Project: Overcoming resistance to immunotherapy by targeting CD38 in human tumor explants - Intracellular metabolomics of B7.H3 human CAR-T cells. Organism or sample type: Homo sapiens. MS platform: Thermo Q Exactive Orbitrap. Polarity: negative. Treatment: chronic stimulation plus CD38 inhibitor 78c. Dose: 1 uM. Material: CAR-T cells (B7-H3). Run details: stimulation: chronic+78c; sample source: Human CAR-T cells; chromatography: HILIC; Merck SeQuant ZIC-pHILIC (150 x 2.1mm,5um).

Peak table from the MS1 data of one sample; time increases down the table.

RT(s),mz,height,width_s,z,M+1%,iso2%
253,200.094,5.8e5,6,-,-,-
253,189.078,5.7e5,5,-,-,-
253,162.067,5.4e5,5,-,-,-
253,198.078,5.0e5,5,-,-,-
253,173.083,4.8e5,5,-,-,-
253,147.067,4.7e5,5,-,-,-
253,130.041,4.5e5,5,-,-,-
253,232.924,4.5e5,5,-,-,-
253,108.020,4.4e5,5,-,-,-
253,225.089,4.4e5,5,-,-,-
253,177.078,4.2e5,6,-,-,-
253,161.047,3.7e5,6,-,-,-
253,443.111,3.4e5,14,-,-,-
253,146.072,3.4e5,5,-,-,-
253,138.067,3.3e5,7,-,-,-
253,149.047,3.1e5,5,-,-,-
253,216.089,3.1e5,8,-,-,-
253,128.942,2.5e5,13,-,-,-
253,185.082,2.4e5,5,-,-,-
253,212.094,1.8e5,5,-,-,-
253,281.077,1.8e5,23,-,-,-
255,241.035,4.1e5,19,-,-,-
255,655.127,2.3e5,16,1,37,-
257,153.991,7.0e5,17,-,-,-
257,257.030,6.0e5,20,1,12,-
257,367.105,3.6e5,10,-,-,-
257,399.057,3.5e5,21,-,-,-
257,195.041,3.4e5,26,-,-,-
257,306.985,2.4e5,21,-,-,-
257,366.121,2.2e5,13,-,-,-
257,134.061,1.9e5,20,-,-,-
257,361.007,1.7e5,14,-,-,-
258,285.025,9.3e5,17,-,-,-
258,283.029,3.7e5,14,-,-,-
258,238.035,2.4e5,24,-,-,-
259,103.003,7.7e5,17,-,-,-
261,141.067,1.4e6,17,1,6,-
261,200.002,2.9e5,14,-,-,-
261,257.981,2.7e5,24,-,-,-
261,215.056,2.2e5,30,-,-,-
264,208.028,1.2e6,16,1,8,6
264,132.057,1.1e6,6,-,-,-
264,121.052,6.7e5,7,-,-,-
264,171.067,4.8e5,8,-,-,-
264,118.041,4.1e5,7,-,-,-
264,147.067,2.5e5,8,-,-,-
265,87.009,1.2e6,22,-,-,-
265,95.980,1.2e6,117,-,-,-
265,134.047,7.7e5,16,1,10,-
265,477.100,2.2e5,14,-,-,-
267,228.126,1.2e6,49,-,-,-
267,219.051,2.7e5,29,-,-,-
267,369.046,1.7e5,12,-,-,-
268,185.012,6.0e5,19,-,-,-
268,208.119,2.8e5,16,-,-,-
268,142.014,1.7e5,12,-,-,-
272,122.036,1.3e6,5,-,-,-
272,175.062,1.2e6,5,-,-,-
272,120.057,1.2e6,5,-,-,-
272,134.036,1.2e6,5,-,-,-
272,200.094,1.2e6,5,-,-,-
272,147.067,1.1e6,5,-,-,-
272,186.078,1.1e6,5,-,-,-
272,218.103,9.2e5,31,1,11,-
272,198.078,8.8e5,5,-,-,-
272,136.051,8.6e5,5,-,-,-
272,189.078,8.3e5,5,-,-,-
272,162.067,8.1e5,5,-,-,-
272,202.073,7.9e5,5,-,-,-
272,135.067,7.7e5,7,-,-,-
272,216.089,7.6e5,5,-,-,-
272,232.924,7.4e5,5,-,-,-
272,172.063,7.4e5,5,-,-,-
272,150.067,7.2e5,5,-,-,-
272,173.083,6.8e5,5,-,-,-
272,144.057,6.7e5,7,-,-,-
272,210.078,6.3e5,6,-,-,-
272,177.078,6.2e5,5,-,-,-
272,105.046,6.2e5,5,-,-,-
272,214.073,6.1e5,5,-,-,-
272,225.089,6.1e5,7,-,-,-
272,201.078,6.0e5,6,-,-,-
272,184.062,5.9e5,6,-,-,-
272,146.072,5.7e5,7,-,-,-
272,187.062,5.7e5,5,-,-,-
272,119.025,5.5e5,5,-,-,-
272,228.089,5.3e5,5,-,-,-
272,160.051,5.3e5,5,-,-,-
272,149.046,5.0e5,6,-,-,-
272,212.094,4.8e5,7,-,-,-
272,161.047,4.6e5,5,-,-,-
272,183.067,4.6e5,8,-,-,-
272,185.083,4.5e5,5,-,-,-
272,229.134,4.4e5,52,-,-,-
272,174.067,4.4e5,6,-,-,-
272,138.067,4.3e5,5,-,-,-
272,199.072,4.1e5,21,-,-,-
272,211.024,4.1e5,13,-,-,-
272,255.099,4.0e5,8,-,-,-
272,146.036,4.0e5,5,-,-,-
272,108.020,3.9e5,6,-,-,-
272,191.094,3.7e5,8,-,-,-
272,213.089,3.7e5,5,-,-,-
272,116.025,3.6e5,5,-,-,-
272,196.063,3.6e5,5,-,-,-
272,237.089,3.6e5,5,-,-,-
272,158.047,3.6e5,5,-,-,-
272,241.084,3.5e5,5,-,-,-
272,166.062,3.4e5,5,-,-,-
272,242.104,3.4e5,8,-,-,-
272,223.073,3.3e5,7,-,-,-
272,215.067,3.2e5,22,-,-,-
272,178.062,3.1e5,6,-,-,-
272,200.057,3.0e5,6,-,-,-
272,226.073,2.9e5,7,-,-,-
272,155.035,2.8e5,63,-,-,-
272,164.083,2.8e5,7,-,-,-
272,176.083,2.8e5,8,-,-,-
272,160.062,2.8e5,5,-,-,-
272,169.052,2.8e5,8,-,-,-
272,108.056,2.7e5,6,-,-,-
272,205.073,2.6e5,8,-,-,-
272,199.062,2.4e5,5,-,-,-
272,219.088,2.4e5,5,-,-,-
272,188.057,2.3e5,9,-,-,-
272,266.115,2.3e5,7,-,-,-
272,164.046,2.3e5,5,-,-,-
272,180.078,2.2e5,7,-,-,-
272,194.093,2.1e5,35,-,-,-
272,134.072,2.1e5,7,-,-,-
272,313.037,2.1e5,35,-,-,-
272,253.084,2.0e5,9,-,-,-
272,213.078,1.8e5,6,-,-,-
274,145.014,8.1e5,22,-,-,-
274,315.035,3.7e5,28,-,-,-
275,196.072,1.7e5,34,-,-,-
277,189.004,1.0e6,26,-,-,-
277,139.003,2.7e5,28,-,-,-
277,390.018,2.1e5,26,-,-,-
279,115.070,1.1e6,14,-,-,-
279,117.019,1.1e6,29,-,-,-
279,169.014,1.1e6,23,1,9,-
279,89.024,9.0e5,30,-,-,-
279,85.029,8.4e5,22,-,-,-
279,269.030,7.6e5,23,1,14,-
279,112.051,7.2e5,14,-,-,-
279,221.030,7.0e5,28,-,-,-
279,575.089,5.6e5,16,1,25,-
279,303.035,4.2e5,23,1,15,-
279,135.030,3.7e5,24,-,-,-
279,183.030,3.3e5,29,-,-,-
279,174.017,2.6e5,22,-,-,-
279,433.062,2.5e5,19,-,-,-
279,228.023,2.0e5,22,-,-,-
279,157.014,2.0e5,44,-,-,-
279,240.051,1.9e5,20,-,-,-
279,112.971,1.8e5,14,-,-,-
279,155.002,1.7e5,16,-,-,-
280,309.022,9.1e5,22,1,14,-
280,225.040,5.3e5,22,-,-,-
280,443.064,4.3e5,16,-,-,-
280,468.991,3.6e5,22,1,24,-
280,248.973,2.9e5,227,-,-,-
280,347.043,1.8e5,15,-,-,-
281,151.003,1.4e6,24,1,7,-
281,221.066,8.1e5,28,-,-,-
281,397.044,6.7e5,17,1,17,-
281,153.030,5.1e5,30,-,-,-
281,284.041,1.9e5,36,-,-,-
282,210.040,7.0e5,20,-,-,-
282,529.094,5.2e5,23,1,25,-
282,319.030,4.7e5,21,-,-,-
282,166.051,2.6e5,21,-,-,-
282,277.056,2.0e5,41,-,-,-
282,242.030,1.8e5,40,-,-,-
282,213.040,1.7e5,28,-,-,-
282,183.006,1.6e5,15,-,-,-
283,187.025,2.4e5,29,-,-,-
283,511.083,1.7e5,20,-,-,-
284,391.014,7.5e5,24,1,18,-
284,161.009,3.0e5,27,-,-,-
286,639.151,4.5e5,24,1,30,-
286,185.009,2.3e5,27,-,-,-
286,328.981,2.3e5,23,-,-,-
287,153.019,3.4e5,38,-,-,-
287,108.996,2.7e5,20,-,-,-
287,321.046,2.0e5,17,-,-,-
288,258.061,3.5e5,40,-,-,-
288,125.024,3.2e5,37,-,-,-
288,141.019,2.6e5,41,-,-,-
289,171.030,5.1e5,43,-,-,-
289,479.069,2.5e5,24,-,-,-
290,207.044,8.9e5,45,-,-,-
290,199.024,5.7e5,86,-,-,-
290,442.080,2.4e5,24,-,-,-
290,254.078,1.9e5,33,-,-,-
290,495.092,1.7e5,24,-,-,-
291,111.020,6.5e5,20,-,-,-
291,166.018,6.1e5,26,-,-,-
291,345.063,4.2e5,78,-,-,-
291,156.075,4.1e5,15,-,-,-
291,350.036,3.8e5,26,-,-,-
291,197.009,3.4e5,22,-,-,-
291,130.051,2.4e5,36,-,-,-
293,243.061,6.0e5,17,1,11,-
293,190.018,2.9e5,24,-,-,-
293,317.051,2.7e5,22,-,-,-
293,454.066,1.7e5,14,-,-,-
294,173.009,5.1e5,26,-,-,-
294,113.024,2.6e5,50,-,-,-
294,147.045,1.9e5,15,-,-,-
295,173.095,1.1e6,16,-,-,-
296,293.051,2.1e5,55,-,-,-
297,372.999,4.8e5,14,-,-,-
297,127.040,1.8e5,26,-,-,-
298,163.062,1.3e6,5,-,-,-
298,148.051,1.3e6,5,-,-,-
298,131.036,1.1e6,5,-,-,-
298,171.067,1.1e6,5,-,-,-
298,157.052,1.0e6,5,-,-,-
298,159.067,9.5e5,5,-,-,-
298,122.036,8.7e5,5,-,-,-
298,136.051,8.4e5,5,-,-,-
298,175.062,8.0e5,5,-,-,-
298,133.052,7.8e5,5,-,-,-
298,82.041,7.5e5,5,-,-,-
298,118.041,6.5e5,5,-,-,-
298,150.067,6.4e5,5,-,-,-
298,147.067,6.3e5,5,-,-,-
298,120.057,6.1e5,5,-,-,-
298,189.078,6.1e5,7,-,-,-
298,202.073,6.1e5,5,-,-,-
298,186.078,5.8e5,5,-,-,-
298,173.083,5.7e5,5,-,-,-
298,108.020,5.6e5,5,-,-,-
298,130.041,4.8e5,6,-,-,-
298,198.078,4.7e5,6,-,-,-
298,225.089,4.4e5,10,-,-,-
298,162.067,4.4e5,5,-,-,-
298,95.025,4.2e5,5,-,-,-
298,177.078,4.1e5,9,-,-,-
298,216.089,4.0e5,5,-,-,-
298,214.073,3.3e5,8,-,-,-
298,187.062,3.3e5,5,-,-,-
298,172.063,3.2e5,6,-,-,-
298,138.067,3.1e5,6,-,-,-
298,149.047,3.1e5,7,-,-,-
298,161.047,2.9e5,5,-,-,-
298,210.078,2.9e5,6,-,-,-
298,166.062,2.9e5,8,-,-,-
298,201.078,2.6e5,5,-,-,-
298,181.050,2.5e5,23,-,-,-
298,190.073,2.4e5,8,-,-,-
301,371.002,1.4e6,14,1,15,-
301,82.954,8.5e5,15,-,-,-
302,84.951,3.2e5,14,-,-,-
305,185.093,4.2e5,15,-,-,-
308,150.067,1.4e6,5,-,-,-
308,162.067,1.3e6,5,-,-,-
308,189.078,1.3e6,8,-,-,-
308,108.020,1.3e6,5,-,-,-
308,98.025,1.3e6,51,-,-,-
308,232.924,1.3e6,5,-,-,-
308,110.025,1.2e6,54,-,-,-
308,186.078,1.2e6,5,-,-,-
308,124.051,1.2e6,5,-,-,-
308,121.041,1.2e6,5,-,-,-
308,149.047,1.2e6,6,-,-,-
308,125.035,1.1e6,5,-,-,-
308,202.073,1.1e6,5,-,-,-
308,161.047,1.1e6,5,-,-,-
308,119.025,1.1e6,5,-,-,-
308,83.025,1.0e6,5,-,-,-
308,135.067,1.0e6,5,-,-,-
308,135.056,1.0e6,5,-,-,-
308,173.047,9.2e5,5,-,-,-
308,164.046,9.1e5,5,-,-,-
308,187.062,9.0e5,5,-,-,-
308,139.051,8.9e5,22,-,-,-
308,152.046,8.9e5,7,-,-,-
308,172.063,8.8e5,5,-,-,-
308,166.062,8.8e5,5,-,-,-
308,216.089,8.7e5,6,-,-,-
308,214.073,8.5e5,6,-,-,-
308,198.078,8.4e5,6,-,-,-
308,91.030,8.4e5,5,-,-,-
308,153.067,8.2e5,21,-,-,-
308,160.051,8.2e5,5,-,-,-
308,82.041,8.0e5,5,-,-,-
308,95.025,7.9e5,5,-,-,-
308,211.072,7.5e5,36,1,10,-
308,154.947,7.3e5,17,-,-,-
308,138.067,7.3e5,11,-,-,-
308,155.046,7.2e5,19,-,-,-
308,150.031,6.9e5,5,-,-,-
308,191.057,6.8e5,7,-,-,-
308,225.089,6.7e5,6,-,-,-
308,146.036,6.7e5,5,-,-,-
308,169.062,6.7e5,22,-,-,-
308,184.062,6.7e5,5,-,-,-
308,97.041,6.5e5,5,-,-,-
308,110.036,6.4e5,5,-,-,-
308,160.062,6.4e5,5,-,-,-
308,123.020,6.2e5,5,-,-,-
308,105.046,6.0e5,5,-,-,-
308,113.035,5.9e5,5,-,-,-
308,158.047,5.8e5,5,-,-,-
308,230.067,5.8e5,35,-,-,-
308,201.078,5.4e5,6,-,-,-
308,133.041,5.4e5,7,-,-,-
308,228.089,5.1e5,7,-,-,-
308,188.057,5.0e5,6,-,-,-
308,92.025,4.9e5,6,-,-,-
308,167.046,4.9e5,21,-,-,-
308,127.051,4.8e5,5,-,-,-
308,159.031,4.7e5,5,-,-,-
308,210.078,4.6e5,9,-,-,-
308,120.020,4.6e5,5,-,-,-
308,141.067,4.6e5,5,-,-,-
308,162.031,4.4e5,5,-,-,-
308,114.019,4.3e5,5,-,-,-
308,241.084,4.3e5,5,-,-,-
308,185.083,4.3e5,4,-,-,-
308,218.068,4.3e5,8,-,-,-
308,176.046,4.3e5,6,-,-,-
308,90.010,4.3e5,5,-,-,-
308,149.035,4.2e5,5,-,-,-
308,177.042,4.2e5,7,-,-,-
308,232.083,3.8e5,4,-,-,-
308,203.057,3.7e5,5,-,-,-
308,197.056,3.7e5,24,-,-,-
308,135.020,3.6e5,5,-,-,-
308,158.036,3.6e5,6,-,-,-
308,93.009,3.5e5,5,-,-,-
308,100.040,3.4e5,26,-,-,-
308,199.062,3.3e5,5,-,-,-
308,331.048,3.3e5,36,-,-,-
308,257.078,3.1e5,13,-,-,-
308,213.089,3.1e5,5,-,-,-
308,112.040,3.0e5,10,-,-,-
308,88.040,3.0e5,56,-,-,-
308,96.009,3.0e5,6,-,-,-
308,182.046,2.9e5,27,-,-,-
308,100.004,2.9e5,5,-,-,-
308,165.067,2.9e5,5,-,-,-
308,72.993,2.8e5,5,-,-,-
308,223.073,2.8e5,9,-,-,-
308,112.051,2.7e5,6,-,-,-
308,242.104,2.7e5,6,-,-,-
308,188.093,2.6e5,9,-,-,-
308,245.078,2.6e5,21,-,-,-
308,201.088,2.6e5,6,-,-,-
308,194.940,2.5e5,6,-,-,-
308,185.046,2.4e5,10,-,-,-
308,139.015,2.4e5,5,-,-,-
308,285.110,2.4e5,5,-,-,-
308,173.957,2.4e5,7,-,-,-
308,208.073,2.4e5,6,-,-,-
308,143.036,2.3e5,6,-,-,-
308,207.051,2.3e5,5,-,-,-
308,189.041,2.2e5,9,-,-,-
308,165.030,2.2e5,22,-,-,-
308,164.056,2.1e5,63,-,-,-
308,242.068,2.0e5,6,-,-,-
308,94.030,2.0e5,6,-,-,-
308,253.083,2.0e5,7,-,-,-
308,269.078,1.9e5,4,-,-,-
308,144.020,1.9e5,6,-,-,-
308,119.035,1.9e5,7,-,-,-
308,82.030,1.9e5,128,-,-,-
308,183.041,1.8e5,30,-,-,-
308,156.030,1.8e5,41,-,-,-
308,74.025,1.8e5,91,-,-,-
308,216.051,1.7e5,22,-,-,-
310,327.997,4.6e5,57,-,-,-
310,241.035,3.7e5,51,-,-,-
311,247.045,5.0e5,44,-,-,-
311,84.045,3.1e5,59,-,-,-
311,144.030,2.1e5,92,-,-,-
312,327.047,4.5e5,23,-,-,-
312,217.035,2.7e5,33,-,-,-
312,195.013,2.5e5,13,-,-,-
312,292.140,2.2e5,33,-,-,-
314,135.031,1.2e6,17,1,5,-
314,273.072,7.4e5,38,1,14,-
314,260.049,3.4e5,27,1,21,-
314,132.996,2.3e5,13,-,-,-
314,371.062,1.7e5,41,-,-,-
315,117.036,1.0e6,15,-,-,-
315,301.084,2.3e5,37,-,-,-
316,299.041,2.0e5,29,-,-,-
317,116.040,2.3e5,16,-,-,-
318,225.051,1.4e6,23,1,11,-
318,257.030,9.5e5,26,-,-,-
318,463.035,3.8e5,24,1,20,-
318,140.035,2.6e5,41,-,-,-
318,250.019,2.1e5,58,-,-,-
319,256.046,1.8e5,51,-,-,-
321,145.052,1.4e6,5,-,-,-
321,121.052,1.3e6,5,-,-,-
